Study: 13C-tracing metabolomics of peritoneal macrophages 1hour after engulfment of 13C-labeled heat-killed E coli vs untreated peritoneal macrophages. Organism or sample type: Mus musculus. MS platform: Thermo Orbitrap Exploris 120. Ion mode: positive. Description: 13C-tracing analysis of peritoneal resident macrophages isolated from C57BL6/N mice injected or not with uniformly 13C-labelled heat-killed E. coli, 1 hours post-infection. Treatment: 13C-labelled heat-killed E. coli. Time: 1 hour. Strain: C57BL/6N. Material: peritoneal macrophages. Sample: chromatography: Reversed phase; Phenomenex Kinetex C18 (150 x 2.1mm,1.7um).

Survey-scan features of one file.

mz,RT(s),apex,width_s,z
227.164,113,7.1e4,6,-
193.122,113,5.7e4,7,-
323.183,113,5.6e4,7,-
90.008,113,3.0e5,4,-
546.354,113,1.8e5,5,1
443.256,113,9.9e4,5,-
315.264,113,7.3e4,1,-
138.995,113,7.1e4,7,-
222.606,113,6.4e4,1,-
339.285,114,4.8e5,2,-
110.521,114,4.1e5,15,-
89.008,114,2.4e5,17,-
180.990,114,1.8e5,13,-
371.240,114,1.7e5,3,-
383.204,114,1.6e5,9,-
337.278,114,1.6e5,1,-
212.164,114,1.4e5,1,-
394.301,114,1.2e5,9,-
178.991,114,1.2e5,15,-
207.159,114,1.1e5,2,-
269.138,114,1.0e5,10,-
230.175,114,9.4e4,1,-
243.195,114,7.3e4,8,-
353.157,114,7.2e4,4,-
196.017,114,6.9e4,14,-
360.274,114,6.4e4,1,-
839.462,114,6.4e4,3,-
255.195,114,6.0e4,6,-
431.756,114,5.7e4,2,-
109.023,114,1.1e6,15,-
367.209,114,9.9e5,2,1
229.141,114,1.6e5,3,-
181.988,114,1.2e5,15,-
179.107,114,7.2e4,9,-
327.217,114,5.0e5,2,1
349.258,114,2.1e5,3,-
152.995,114,1.8e5,14,-
251.161,114,1.1e5,2,-
471.246,114,9.1e4,7,-
349.199,114,7.3e4,7,-
371.264,114,7.2e4,8,-
99.512,114,9.6e5,5,-
522.356,114,6.2e5,2,1
183.078,114,4.5e5,2,-
268.063,114,2.0e5,2,-
351.214,114,1.6e5,16,-
411.304,114,1.2e5,4,-
422.743,114,1.1e5,9,-
233.078,114,9.5e4,1,-
288.641,114,6.7e4,2,-
422.274,114,6.0e4,2,-
179.064,114,5.7e4,2,-
354.932,114,5.6e4,8,-
187.729,115,3.6e5,2,-
166.213,115,3.5e5,2,-
331.418,115,3.3e5,2,-
526.314,115,2.8e5,12,-
332.421,115,2.8e5,2,-
213.185,115,1.8e5,3,-
583.324,115,1.5e5,4,-
165.711,115,1.1e5,2,-
601.335,115,1.0e5,6,-
544.339,115,9.5e4,4,-
186.726,115,9.1e4,1,-
187.228,115,9.0e4,1,-
153.127,115,8.7e4,7,-
329.412,115,7.8e4,2,-
330.415,115,7.2e4,2,-
263.125,115,6.7e4,1,-
205.060,115,6.5e4,1,-
143.107,115,6.1e4,9,-
333.425,115,1.3e6,2,-
166.714,115,3.8e5,2,-
232.137,115,3.6e5,2,-
219.195,115,1.2e5,2,-
165.209,115,1.2e5,2,-
109.524,115,1.0e5,12,-
323.146,115,8.4e4,9,-
239.164,115,8.3e4,5,-
792.566,115,7.4e4,7,-
311.146,115,7.3e4,3,-
197.117,115,7.0e4,8,-
552.294,115,6.9e4,1,-
160.043,115,1.2e6,2,1
176.071,115,8.1e5,2,1
357.088,115,6.3e5,2,1
393.298,115,4.6e5,10,-
215.530,115,2.8e5,1,-
236.043,115,2.3e5,2,-
158.986,115,1.2e5,15,-
378.249,115,7.5e4,8,-
510.392,115,7.1e4,5,-
435.031,115,6.8e4,1,-
376.233,115,6.6e4,2,-
482.324,116,1.0e6,3,1
399.764,116,8.2e5,11,-
295.152,116,1.8e5,2,-
366.139,116,1.3e5,9,-
141.983,116,1.3e5,11,-
200.165,116,8.5e4,1,-
